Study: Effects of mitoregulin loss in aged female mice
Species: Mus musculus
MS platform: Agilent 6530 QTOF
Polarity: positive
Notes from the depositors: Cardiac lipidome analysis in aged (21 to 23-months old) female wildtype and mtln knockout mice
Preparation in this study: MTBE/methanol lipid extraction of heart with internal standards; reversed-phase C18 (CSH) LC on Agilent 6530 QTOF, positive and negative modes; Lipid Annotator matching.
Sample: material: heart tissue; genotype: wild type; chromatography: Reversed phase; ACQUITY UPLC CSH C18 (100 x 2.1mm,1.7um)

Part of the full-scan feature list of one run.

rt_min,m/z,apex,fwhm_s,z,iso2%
9.53,1147.616,3.1e3,5,1,44
9.55,633.486,1.1e4,7,1,19
9.55,415.212,4.5e3,9,-,-
9.55,1198.706,3.3e3,7,1,73
9.56,1212.033,9.5e3,6,1,43
9.56,866.661,2.1e3,8,1,-
9.57,1262.049,9.9e3,5,1,-
9.58,682.638,1.7e3,6,-,-
9.59,690.602,5.2e3,6,1,-
9.59,1312.062,4.9e3,6,1,47
9.59,386.298,4.5e3,7,2,-
9.59,732.645,3.9e3,6,1,-
9.59,709.523,3.6e3,8,1,-
9.59,744.648,2.7e3,6,1,-
9.59,746.659,1.9e3,6,-,-
9.61,385.298,1.0e4,6,2,-
9.61,688.590,6.8e3,6,1,-
9.61,704.586,2.6e3,6,1,-
9.62,693.547,9.3e3,6,1,13
9.63,1288.064,4.5e3,6,1,39
9.63,1238.053,4.3e3,4,1,34
9.63,748.585,2.4e3,7,1,-
9.64,758.598,2.7e3,5,-,-
9.67,1264.062,5.0e3,10,1,34
9.67,774.605,2.2e3,7,1,-
9.67,868.680,2.1e3,11,1,-
9.67,719.580,1.9e3,9,-,-
9.67,1261.103,1.6e3,6,-,-
9.67,759.616,1.6e3,14,-,-
9.68,708.652,1.7e3,9,1,-
9.69,1237.101,4.7e3,7,1,48
9.69,816.693,4.4e3,8,-,-
9.70,1210.138,1.8e3,5,1,-
9.71,576.571,4.5e3,8,1,28
9.71,632.537,4.0e3,7,1,-
9.71,832.658,2.6e3,4,-,-
9.72,695.703,7.6e3,7,1,14
9.72,600.589,2.3e3,7,1,-
9.74,681.687,1.1e4,8,1,13
9.74,806.611,7.9e3,3,-,-
9.74,784.664,3.8e3,6,1,-
9.74,667.672,1.8e3,8,-,-
9.74,817.685,1.6e3,8,-,-
9.75,853.480,8.8e3,6,1,20
9.75,790.675,4.3e3,6,-,-
9.75,391.285,3.1e3,123,-,-
9.75,397.202,3.0e3,6,1,-
9.75,263.129,2.3e3,6,-,-
9.76,811.632,2.1e3,7,1,-
9.77,659.502,1.3e4,11,1,20
9.77,664.589,4.0e3,6,1,-
9.77,502.320,1.8e3,28,-,-
9.80,646.614,1.7e4,6,1,12
9.80,733.717,8.6e3,6,1,17
9.80,529.460,5.9e3,6,1,11
9.80,747.734,5.4e3,5,1,15
9.80,808.605,2.3e3,6,-,-
9.81,668.596,2.0e4,6,1,12
9.81,827.699,6.9e3,8,1,23
9.81,684.568,3.6e3,6,-,-
9.82,707.703,1.4e4,6,1,15
9.82,1052.762,8.9e3,6,1,54
9.82,721.717,8.0e3,7,1,16
9.82,602.585,5.2e3,6,1,-
9.82,810.605,4.1e3,16,1,-
9.82,1288.181,3.0e3,5,-,-
9.82,849.681,1.6e3,4,-,-
9.83,526.887,1.1e4,6,2,-
9.83,658.554,5.8e3,7,-,-
9.83,1262.166,3.9e3,5,-,-
9.83,626.605,1.9e3,9,-,-
9.83,908.642,1.8e3,9,-,-
9.83,719.702,1.7e3,6,-,-
9.83,828.553,1.7e3,10,-,-
9.84,891.654,4.7e3,7,1,24
9.84,807.686,3.9e3,4,-,-
9.84,839.643,3.6e3,6,1,34
9.84,833.702,2.9e3,4,-,-
9.84,808.588,2.4e3,6,-,-
9.84,830.649,2.4e3,6,-,-
9.84,824.173,2.3e3,6,-,-
9.84,826.664,1.9e3,7,-,-
9.85,732.469,1.1e4,11,1,18
9.85,973.563,1.9e3,8,1,-
9.85,909.683,1.7e3,6,-,-
9.87,746.609,7.4e3,6,1,18
9.87,100.112,2.0e3,103,-,-
9.87,168.120,1.7e3,43,-,-
9.88,124.087,1.9e3,124,-,-
9.89,767.540,4.8e3,6,1,-
9.91,131.162,5.4e3,126,-,-
9.91,388.255,2.0e3,129,1,-
9.94,808.599,2.0e3,6,-,-
9.94,832.617,1.8e3,12,-,-
9.95,685.515,3.5e3,7,-,-
9.95,685.438,2.6e3,34,-,-
9.96,669.545,8.3e3,4,1,15
9.96,776.651,2.3e3,8,1,-
9.96,686.507,1.9e3,4,-,-
9.97,664.589,4.3e3,6,1,-
9.97,681.495,2.4e3,14,-,-
9.99,121.051,1.9e3,126,-,-
10.00,618.583,2.3e3,6,1,-
10.01,631.554,3.6e3,6,1,-
10.01,638.655,3.2e3,9,1,-
10.01,596.601,2.2e3,6,1,-
10.01,1208.171,1.6e3,5,1,31
10.02,666.685,2.8e3,7,1,20
10.02,445.984,1.8e3,7,3,-
10.03,668.476,5.8e3,6,2,-
10.03,669.978,2.4e3,6,1,-
10.07,413.267,1.9e3,31,-,-
10.07,173.078,1.7e3,28,-,-
10.08,303.129,6.5e3,19,-,-
10.09,239.224,5.2e3,33,-,-
10.09,318.148,1.8e3,20,-,-
10.10,305.157,2.5e3,30,-,-
10.10,241.221,2.0e3,28,-,-
10.12,261.131,7.5e3,33,-,-
10.12,331.161,6.7e3,20,1,-
10.12,766.581,1.8e3,11,-,-
10.13,630.581,1.3e4,7,1,11
10.13,608.598,7.5e3,7,1,12
10.13,225.209,6.4e3,32,1,-
10.13,709.719,2.3e3,7,1,-
10.14,317.145,1.1e4,18,-,-
10.14,217.105,6.5e3,52,-,-
10.14,187.060,1.8e3,55,-,-
10.15,820.665,2.6e3,9,1,-
10.15,918.691,2.3e3,9,1,23
10.16,211.193,3.1e3,35,-,-
10.16,662.606,2.3e3,8,1,-
10.19,227.205,2.6e3,40,-,-
10.19,832.240,2.2e3,7,-,-
10.19,619.430,1.8e3,7,-,-
10.20,833.241,1.9e3,6,1,59
10.20,695.558,1.8e3,4,1,-
10.21,680.580,5.4e3,7,1,-
10.21,685.536,5.1e3,6,1,-
10.21,701.512,2.5e3,6,1,23
10.23,810.066,2.6e3,6,1,27
10.25,821.707,4.0e3,6,-,-
10.25,540.378,2.1e3,8,3,-
10.25,640.623,1.6e3,14,1,-
10.26,656.596,2.2e4,7,1,12
10.26,634.614,1.4e4,7,1,13
10.26,818.698,8.0e3,7,-,-
10.26,721.719,6.0e3,6,1,18
10.26,905.670,4.8e3,7,1,20
10.26,735.734,3.9e3,6,1,18
10.26,853.658,3.7e3,6,1,27
10.26,838.188,3.5e3,4,-,-
10.26,987.579,2.1e3,8,1,-
10.26,889.692,2.0e3,6,1,-
10.26,922.663,1.9e3,6,1,-
10.27,672.570,4.0e3,7,1,19
10.27,706.599,3.7e3,7,1,27
10.27,711.553,3.5e3,6,1,-
10.27,616.602,1.9e3,6,-,-
10.28,727.527,1.9e3,7,1,-
10.29,242.284,2.6e3,129,1,-
10.33,113.107,1.8e3,101,-,-
10.33,1216.063,1.7e3,4,1,-
10.34,619.527,8.9e3,5,1,11
10.34,119.126,5.6e3,309,-,-
10.35,635.499,3.5e3,4,1,19
10.35,478.389,2.1e3,60,-,-
10.36,614.570,5.2e3,4,-,-
10.36,681.484,2.7e3,18,-,-
10.36,571.428,2.0e3,6,-,-
10.38,888.532,5.8e3,5,1,55
10.38,844.679,3.8e3,14,1,-
10.38,871.507,3.5e3,4,1,-
10.38,502.319,2.1e3,7,-,-
10.38,876.647,2.0e3,2,-,-
10.39,806.570,1.1e4,16,1,25
10.39,835.608,6.8e3,16,1,-
10.39,640.588,5.4e3,7,1,-
10.39,894.694,3.6e3,4,1,-
10.39,760.594,2.5e3,4,-,-
10.39,635.103,2.0e3,3,-,-
10.41,893.489,5.1e3,6,1,-
10.41,773.354,2.4e3,5,-,-
10.42,194.117,4.7e3,29,-,-
10.42,289.293,3.1e3,47,-,-
10.44,652.487,6.5e3,10,-,-
10.44,841.704,2.7e3,11,-,-
10.45,330.336,2.7e3,27,-,-
10.46,840.687,3.5e3,6,-,-
10.48,239.149,1.4e4,274,1,-
10.48,749.549,9.1e3,7,-,-
10.51,735.734,1.2e4,6,1,-
10.51,749.749,1.2e4,6,1,-
10.51,316.321,7.3e3,48,-,-
10.51,727.567,5.2e3,6,1,-
10.51,792.561,4.2e3,14,1,-
10.51,814.679,3.9e3,3,-,-
10.51,808.584,2.9e3,9,-,-
10.51,778.592,2.3e3,7,-,-
10.52,870.695,1.1e4,6,1,18
10.52,630.620,5.2e3,6,1,-
10.52,836.617,2.9e3,8,-,-
10.52,787.658,2.5e3,6,-,-
10.52,786.615,2.1e3,6,-,-
10.53,812.697,9.6e3,5,1,-
10.53,818.717,5.6e3,6,1,-
10.53,502.320,2.6e3,10,-,-
10.53,782.572,2.4e3,7,1,-
10.53,476.321,1.7e3,11,-,-
10.53,113.108,1.7e3,114,-,-
10.54,709.719,2.2e4,6,1,14
10.54,723.735,2.1e4,6,1,15
10.54,604.604,1.1e4,6,1,-
10.55,695.704,2.3e3,5,-,-
10.55,852.651,2.2e3,6,-,-
10.57,660.570,5.9e3,6,1,19
10.57,681.485,2.5e3,141,-,-
10.57,628.622,2.4e3,6,-,-
10.61,1126.746,4.2e3,6,1,33
10.62,1196.823,3.9e3,6,1,36
10.62,1210.839,3.0e3,6,1,37
10.65,829.715,8.3e3,9,1,21
10.66,648.624,1.8e4,5,1,10
10.66,670.611,1.7e4,7,1,13
10.66,686.584,2.7e3,8,1,-
10.73,227.206,2.8e3,65,-,-
10.74,222.112,3.1e3,68,-,-
10.77,241.221,2.2e3,30,-,-
10.78,661.479,3.7e3,9,1,-
10.81,217.104,8.1e3,30,-,-
10.84,269.227,4.3e3,6,1,-
10.84,173.078,1.9e3,26,-,-
10.85,413.267,1.9e3,27,-,-
10.85,621.631,1.7e3,6,1,-
10.86,824.656,7.3e3,9,1,22
10.86,682.600,3.4e3,7,1,-
10.86,687.555,2.1e3,7,1,-
10.87,225.209,7.6e3,31,-,-
10.87,846.639,6.0e3,8,1,24
10.87,862.615,1.8e3,8,1,-
10.87,685.436,1.8e3,28,-,-
10.90,708.614,3.1e3,8,1,-
10.90,713.571,2.0e3,9,1,-
10.91,305.157,3.1e3,26,-,-
10.94,723.735,5.5e3,9,1,17
10.94,737.750,4.8e3,9,1,16
10.96,636.630,2.1e4,6,1,11
10.96,674.586,3.4e3,6,1,-
10.96,618.620,3.0e3,8,1,28
10.97,642.638,2.3e3,7,-,-
11.04,1081.923,1.6e3,8,1,31
11.05,1196.824,1.2e4,6,1,36
11.05,1210.840,7.7e3,6,1,39
11.05,846.695,4.7e3,7,1,23
11.05,1028.789,1.7e3,9,1,57
11.06,1126.747,1.9e4,6,1,32
11.06,843.725,6.8e3,6,1,19
11.06,994.822,4.4e3,7,1,31
11.06,792.559,2.7e3,6,1,-
11.06,662.644,1.7e3,6,1,44
11.07,872.710,4.1e3,7,1,19
11.07,797.643,4.1e3,6,1,20
11.07,884.743,2.3e3,6,1,30
11.07,240.153,1.9e3,90,-,-
11.07,841.660,1.9e3,4,-,-
11.07,969.522,1.8e3,8,1,-
11.07,887.617,1.7e3,7,1,33
11.09,300.202,6.8e3,286,-,-
11.09,842.698,4.3e3,8,-,-
11.09,197.081,4.0e3,6,-,-
11.09,896.746,2.4e3,9,1,74
11.09,492.404,2.0e3,18,1,-
11.11,822.638,2.2e3,10,-,-
11.11,100.112,2.1e3,69,-,-
11.12,642.604,2.9e3,6,1,-
11.23,104.134,5.6e3,154,-,-
11.24,239.224,6.2e3,31,-,-
11.24,760.765,2.6e3,6,1,-
11.25,305.157,3.0e3,29,-,-
11.25,681.627,2.7e3,7,1,-
11.25,173.078,1.9e3,30,-,-
11.25,685.436,1.8e3,26,-,-
11.26,261.131,8.7e3,30,-,-
11.26,659.644,3.6e3,7,1,-
11.26,746.750,2.0e3,7,-,-
11.31,1154.777,2.4e3,6,1,33
11.31,1238.873,2.0e3,6,1,33
11.31,413.267,1.9e3,27,-,-
11.32,751.765,6.0e3,6,1,18
11.32,688.602,3.5e3,7,1,25
11.32,1224.857,2.4e3,6,1,41
11.34,650.645,2.3e4,6,1,12
11.34,737.750,7.0e3,6,1,17
11.34,632.635,3.3e3,6,1,20
11.34,656.653,2.4e3,7,1,-
11.39,241.221,2.2e3,31,1,-
11.42,828.651,3.3e3,6,1,28
11.43,331.160,9.8e3,32,-,-
11.44,131.162,5.9e3,158,-,-
11.45,318.148,2.6e3,66,-,-
11.48,332.164,1.7e3,31,-,-
11.49,816.635,1.7e3,6,-,-
11.50,317.145,1.6e4,69,-,-
11.50,211.193,4.1e3,66,-,-
11.51,121.051,1.8e3,174,-,-
11.56,303.129,1.2e4,70,1,-
11.60,652.660,2.6e3,6,1,-
11.61,1512.987,3.5e3,10,1,52
11.61,1589.945,2.3e3,6,1,-
11.62,1567.967,7.6e3,7,1,48
11.63,1545.979,1.5e4,7,1,53
11.64,671.505,3.3e3,7,1,28
11.64,259.242,3.0e3,7,-,-
11.64,792.559,3.0e3,10,1,-
11.64,387.254,2.6e3,6,-,-
11.64,388.255,2.3e3,180,1,-
11.64,231.210,1.9e3,6,-,-
11.66,1612.230,9.5e3,9,1,73
11.66,645.488,6.9e3,6,1,-
11.66,839.670,6.2e3,10,-,-
11.66,854.696,6.1e3,10,1,23
11.66,535.380,5.5e3,6,1,23
11.66,467.317,5.2e3,7,1,19
11.66,591.441,4.9e3,6,1,-
11.66,577.426,4.7e3,6,1,-
11.66,777.618,4.7e3,6,1,25
11.66,441.300,4.5e3,6,-,-
11.66,659.504,4.4e3,6,1,18
11.66,801.640,4.3e3,9,1,21
11.66,327.304,4.0e3,6,1,-
11.66,191.179,3.2e3,6,-,-
11.66,763.607,3.0e3,7,-,-
11.66,373.238,2.9e3,6,-,-
11.66,205.194,2.6e3,7,-,-
11.66,341.320,2.6e3,6,1,-
11.66,135.118,2.5e3,9,-,-
11.66,263.129,2.5e3,7,-,-
11.66,217.195,2.4e3,6,-,-
11.66,853.686,2.3e3,9,-,-
11.66,273.258,2.2e3,6,-,-
11.66,575.408,2.2e3,6,1,-
11.66,699.536,2.1e3,6,1,-
11.66,507.349,2.1e3,7,1,-
11.66,251.128,2.0e3,6,-,-
11.66,409.383,1.9e3,7,-,-
11.66,203.180,1.9e3,4,-,-
11.66,123.116,1.9e3,6,-,-
11.66,477.445,1.8e3,6,-,-
11.66,395.369,1.7e3,6,-,-
11.66,495.348,1.7e3,6,-,-
11.66,739.568,1.6e3,6,1,-
11.66,313.289,1.6e3,7,-,-
11.67,894.734,1.2e4,10,1,-
11.67,713.552,8.3e3,6,1,16
11.67,455.316,5.9e3,6,1,-
11.67,603.441,5.1e3,6,1,24
11.67,523.379,5.1e3,6,1,-
11.67,237.112,4.9e3,6,-,-
11.67,509.363,4.2e3,7,1,-
11.67,399.253,4.1e3,6,1,-
11.67,109.101,3.6e3,6,-,-
11.67,599.555,3.1e3,6,1,-
11.67,885.599,3.0e3,8,1,27
11.67,826.672,2.8e3,11,1,42
11.67,149.132,2.6e3,6,-,-
11.67,163.148,2.4e3,6,-,-
11.67,245.227,2.2e3,6,-,-
11.67,1596.258,1.9e3,8,1,72
11.67,319.191,1.7e3,6,-,-
11.68,177.163,3.2e3,6,-,-
11.68,788.671,1.7e3,4,-,-
11.69,664.660,3.1e3,6,1,-
11.71,1589.019,3.0e3,6,1,-
11.73,305.160,2.0e3,3,-,-
11.74,1154.779,1.1e4,6,1,29
11.74,1238.871,5.0e3,6,1,39
11.75,1224.857,8.0e3,6,1,35
11.79,211.193,3.3e3,10,-,-
11.79,305.157,2.1e3,8,-,-
11.80,331.161,7.3e3,9,1,-
11.81,225.209,6.1e3,11,1,40
11.81,808.592,2.5e3,16,1,-
11.81,304.133,1.7e3,9,-,-
11.82,945.700,2.3e3,5,1,-
11.82,241.221,1.6e3,11,-,-
11.86,1488.989,1.1e4,7,1,-
11.86,1464.988,7.5e3,10,1,43
11.86,1539.001,4.4e3,10,1,-
11.86,1471.959,2.2e3,9,1,-
11.87,1040.771,4.5e3,6,1,-
11.87,990.757,4.0e3,8,1,-
11.87,391.284,4.0e3,69,-,-
11.87,502.319,1.7e3,8,-,-
11.88,1016.775,2.0e3,8,1,-
11.89,788.660,2.5e3,8,1,-
11.89,891.742,2.3e3,4,-,-
11.89,196.128,1.8e3,99,-,-
11.90,806.570,1.4e4,9,1,24
11.90,548.504,4.6e3,53,1,10
11.90,864.711,4.2e3,9,1,-
